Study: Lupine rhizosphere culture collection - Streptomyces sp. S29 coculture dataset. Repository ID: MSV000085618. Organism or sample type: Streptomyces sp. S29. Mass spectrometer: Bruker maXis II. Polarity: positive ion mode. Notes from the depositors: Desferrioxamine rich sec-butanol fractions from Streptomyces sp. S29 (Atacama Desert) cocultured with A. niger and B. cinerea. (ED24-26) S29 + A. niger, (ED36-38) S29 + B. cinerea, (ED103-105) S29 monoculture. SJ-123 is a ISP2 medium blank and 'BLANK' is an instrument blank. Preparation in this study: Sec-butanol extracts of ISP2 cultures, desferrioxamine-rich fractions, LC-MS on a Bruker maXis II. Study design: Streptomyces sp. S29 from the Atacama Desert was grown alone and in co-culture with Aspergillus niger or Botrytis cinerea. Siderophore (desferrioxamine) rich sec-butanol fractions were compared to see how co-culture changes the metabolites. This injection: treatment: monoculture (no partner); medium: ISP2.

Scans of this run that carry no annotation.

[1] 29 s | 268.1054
221.1664 (7), 231.1021 (7), 233.1423 (91), 235.1213 (19), 236.1195 (14), 237.1357 (28), 239.1508 (42), 240.1571 (17), 241.1219 (9), 249.0976 (8), 249.1256 (11), 250.1682 (39), 251.1400 (17), 252.1456 (67), 266.1164 (7), 266.1552 (27), 268.1063 (100)

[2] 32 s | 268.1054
221.1240 (4), 222.1406 (4), 233.1406 (72), 234.0919 (4), 234.1450 (9), 235.1204 (14), 235.1477 (4), 236.1047 (6), 237.1341 (12), 239.1486 (6), 241.1604 (5), 242.2045 (4), 248.1403 (21), 249.0895 (4), 249.1252 (38), 250.1273 (13), 250.1670 (26), 251.1018 (8), 251.1412 (9), 251.1681 (5), 252.1480 (22), 253.1381 (6), 261.1737 (4), 264.1842 (4), 266.1092 (5), 266.1515 (40), 268.1052 (100)

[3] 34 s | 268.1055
220.1454 (8), 222.1623 (4), 232.0749 (7), 233.1408 (57), 234.1228 (5), 234.1424 (10), 235.1193 (13), 237.1362 (12), 239.1391 (14), 248.1404 (28), 249.1003 (10), 249.1248 (85), 249.1802 (6), 250.0792 (7), 250.1266 (20), 250.1501 (9), 250.1670 (72), 251.1407 (18), 251.1693 (7), 252.1028 (5), 252.1257 (9), 252.1476 (18), 253.1578 (4), 261.1934 (5), 266.0881 (13), 266.1267 (8), 266.1508 (100), 268.1051 (64)

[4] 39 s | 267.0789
222.1608 (8), 224.1143 (8), 224.9817 (9), 232.0735 (28), 233.0749 (10), 233.1396 (52), 248.1143 (8), 248.1411 (44), 249.0984 (58), 249.1238 (100), 250.0845 (32), 250.1245 (18), 250.1680 (24), 251.1396 (8), 252.2302 (8), 265.1184 (11), 265.1537 (18), 265.1764 (8), 267.0790 (81)

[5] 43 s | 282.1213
233.1254 (2), 234.1108 (2), 237.1244 (3), 237.1601 (8), 238.1270 (2), 238.1547 (3), 239.0697 (4), 239.1214 (3), 239.1427 (3), 247.1107 (3), 249.0329 (2), 249.0994 (4), 253.9804 (4), 255.1437 (3), 262.0625 (3), 262.1566 (5), 263.1114 (3), 263.1397 (10), 265.1405 (3), 266.1390 (8), 266.1889 (4), 268.2132 (2), 279.1451 (3), 280.0946 (7), 280.1138 (4), 280.1465 (3), 280.1667 (12), 282.1222 (100)

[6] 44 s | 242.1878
225.1612 (100), 226.1646 (17), 227.1673 (4), 240.1048 (4), 242.1875 (40)

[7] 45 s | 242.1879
225.1609 (100), 226.1649 (17), 240.1033 (3), 242.1870 (34)

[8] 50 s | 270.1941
225.1722 (2), 236.1408 (2), 253.1674 (31), 254.1706 (4), 270.1940 (100)

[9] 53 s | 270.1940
225.1725 (2), 228.1725 (1), 236.1417 (2), 253.1673 (32), 254.1704 (4), 270.1939 (100)

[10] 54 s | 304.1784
244.1463 (5), 245.1299 (100), 246.1333 (16), 287.1517 (10), 304.1786 (30)

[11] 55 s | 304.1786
244.1461 (4), 245.1300 (100), 246.1333 (17), 287.1518 (9), 304.1783 (28)

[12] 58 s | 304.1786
244.1459 (4), 245.1302 (100), 246.1328 (18), 287.1519 (12), 304.1785 (27)

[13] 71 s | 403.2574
219.1355 (1), 241.1193 (3), 267.0468 (2), 267.1354 (3), 271.1073 (1), 283.1304 (11), 285.1453 (6), 286.1483 (1), 301.1412 (28), 302.1462 (4), 303.2408 (36), 304.2436 (6), 305.2195 (2), 330.1075 (1), 385.2454 (2), 401.1873 (1), 403.2571 (100)

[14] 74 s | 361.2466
243.1354 (100), 244.1383 (9), 358.2066 (29), 359.2097 (10), 361.2464 (26)

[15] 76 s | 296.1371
223.0966 (2), 232.1796 (2), 235.1436 (3), 236.1410 (6), 237.1240 (3), 241.1337 (2), 248.1460 (2), 248.1781 (2), 249.1261 (2), 252.1363 (37), 253.1400 (4), 255.0907 (2), 256.1802 (2), 257.1001 (2), 260.1165 (2), 266.1222 (2), 267.0206 (2), 272.1715 (2), 275.1874 (2), 276.1411 (3), 277.1834 (2), 278.1268 (3), 279.1299 (3), 281.1654 (2), 293.1571 (2), 294.1482 (3), 294.1841 (7), 296.1370 (100)

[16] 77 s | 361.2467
239.1032 (3), 241.1160 (4), 243.1353 (100), 244.1391 (11), 249.0834 (3), 271.1096 (3), 289.0272 (4), 294.1841 (3), 312.0988 (3), 313.0975 (3), 316.0439 (4), 318.1935 (6), 319.2011 (3), 322.0859 (5), 333.1509 (4), 334.0499 (8), 340.1988 (3), 344.1732 (17), 344.2009 (3), 345.1737 (4), 345.1914 (4), 347.1567 (4), 358.1817 (3), 358.2073 (44), 359.1703 (6), 359.2085 (15), 361.2478 (20)

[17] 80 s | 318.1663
226.1570 (3), 227.1195 (16), 228.1223 (4), 241.0980 (5), 244.1672 (40), 245.1710 (6), 254.1304 (3), 255.1137 (37), 256.1200 (5), 258.0901 (4), 282.1626 (5), 283.1101 (7), 283.1454 (6), 286.1676 (4), 300.1360 (3), 300.1723 (100), 301.1190 (6), 301.1763 (18), 310.1569 (4), 315.1568 (4), 316.1680 (6)

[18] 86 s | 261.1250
233.1298 (32), 234.1317 (4), 243.0534 (1), 243.1145 (3), 244.0993 (4), 245.0971 (1), 261.1251 (100)

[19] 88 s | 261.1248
233.1300 (23), 234.1320 (4), 243.1157 (1), 244.0982 (5), 245.1007 (1), 261.1249 (100)

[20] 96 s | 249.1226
173.1570 (17), 229.0964 (7), 230.0822 (5), 231.1497 (9), 232.1449 (8), 235.1233 (5), 247.1077 (6), 247.1444 (4), 249.1219 (100)

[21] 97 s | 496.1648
255.1467 (2), 267.0440 (1), 270.0674 (1), 279.1466 (1), 293.0600 (1), 297.0547 (2), 298.0608 (1), 314.0578 (1), 314.1720 (1), 315.0638 (1), 381.2228 (1), 399.2371 (1), 450.1585 (1), 451.1606 (1), 478.1530 (1), 494.1691 (7), 496.1644 (100)

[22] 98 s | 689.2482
243.1355 (1), 279.1344 (1), 314.1721 (1), 449.2411 (1), 496.1645 (3), 497.1651 (1), 540.0732 (1), 642.3010 (1), 658.3134 (1), 668.3451 (1), 671.2379 (2), 672.2360 (1), 672.3185 (1), 673.3818 (3), 675.3957 (1), 685.3396 (6), 686.2999 (2), 686.3431 (2), 687.2999 (2), 687.3506 (3), 689.2487 (100)

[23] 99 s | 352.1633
220.1180 (8), 227.1385 (6), 237.0897 (6), 238.0939 (8), 244.1668 (5), 245.1531 (6), 250.1235 (5), 253.1184 (5), 262.1412 (6), 263.1429 (8), 263.1593 (6), 267.1359 (8), 282.1383 (7), 292.2047 (5), 295.1147 (5), 306.1821 (6), 308.1368 (13), 308.1974 (25), 310.1564 (100), 311.1593 (15), 313.1259 (16), 335.2095 (7), 336.1356 (7), 336.1936 (11), 349.1880 (38), 350.1904 (18), 350.2072 (45), 352.1642 (8)

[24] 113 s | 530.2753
240.1473 (1), 244.1302 (1), 255.1467 (13), 256.1498 (2), 263.1396 (2), 268.1423 (4), 272.1727 (2), 277.1567 (1), 316.1878 (1), 319.2358 (2), 329.1838 (2), 341.1842 (1), 383.2057 (2), 413.2419 (7), 414.1575 (5), 414.2448 (2), 427.2511 (3), 428.1737 (1), 509.2601 (2), 511.1760 (1), 526.2908 (1), 526.3262 (2), 527.2708 (2), 527.3256 (2), 528.1896 (2), 528.2628 (1), 528.3162 (1), 530.2751 (100)

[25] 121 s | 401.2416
226.0040 (11), 229.1565 (7), 237.1364 (8), 243.1357 (48), 253.9991 (8), 255.1441 (7), 256.1444 (7), 279.1210 (12), 280.1206 (7), 281.0797 (7), 283.0759 (34), 283.1298 (41), 284.0793 (8), 284.1342 (12), 297.1311 (16), 298.0622 (8), 301.0870 (11), 301.1416 (16), 302.1518 (18), 315.1573 (11), 315.2116 (10), 368.1789 (16), 382.1791 (7), 398.1722 (7), 398.2231 (11), 399.2047 (12), 399.2343 (10), 401.2419 (100)

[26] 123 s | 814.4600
244.1307 (73), 245.1336 (6), 321.1832 (14), 418.2361 (5), 440.2527 (100), 441.2556 (21), 467.2109 (8), 487.2938 (35), 488.2978 (10), 489.2727 (7), 517.3044 (73), 518.3079 (18), 553.3271 (7), 567.2839 (16), 597.2963 (11), 730.4174 (28), 731.4208 (12), 742.4175 (21), 743.4205 (8), 760.4280 (59), 761.4310 (25), 762.4342 (7), 777.3594 (62), 778.3622 (27), 779.3674 (7), 795.3697 (17), 796.3746 (6), 796.4500 (9)

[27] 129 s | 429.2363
229.1195 (100), 229.1560 (3), 230.1225 (13), 243.1353 (47), 244.1381 (5), 245.1301 (4), 269.1141 (10), 279.1351 (21), 280.1387 (4), 283.1302 (75), 284.1335 (9), 310.2137 (6), 311.0701 (14), 311.2173 (6), 314.2079 (4), 316.1638 (6), 318.1461 (18), 329.0805 (10), 409.2931 (7), 427.3043 (3)

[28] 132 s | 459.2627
243.1356 (3), 263.1406 (42), 264.1435 (6), 360.1937 (100), 361.1967 (17), 459.2622 (4)

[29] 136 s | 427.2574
227.1406 (93), 228.1439 (11), 243.1355 (33), 244.1390 (4), 263.1405 (11), 267.1354 (100), 268.1386 (10), 283.1303 (39), 284.1337 (4), 295.1274 (4), 424.2080 (5), 427.2575 (4)

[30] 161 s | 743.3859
229.1190 (3), 243.1352 (55), 244.1385 (8), 283.1296 (4), 361.2455 (5), 401.2411 (6), 429.2358 (18), 430.2393 (3), 443.2521 (68), 444.2549 (17), 445.2571 (3), 501.2577 (100), 502.2607 (24), 503.2632 (4), 515.2733 (11), 583.2632 (5), 743.3857 (9)
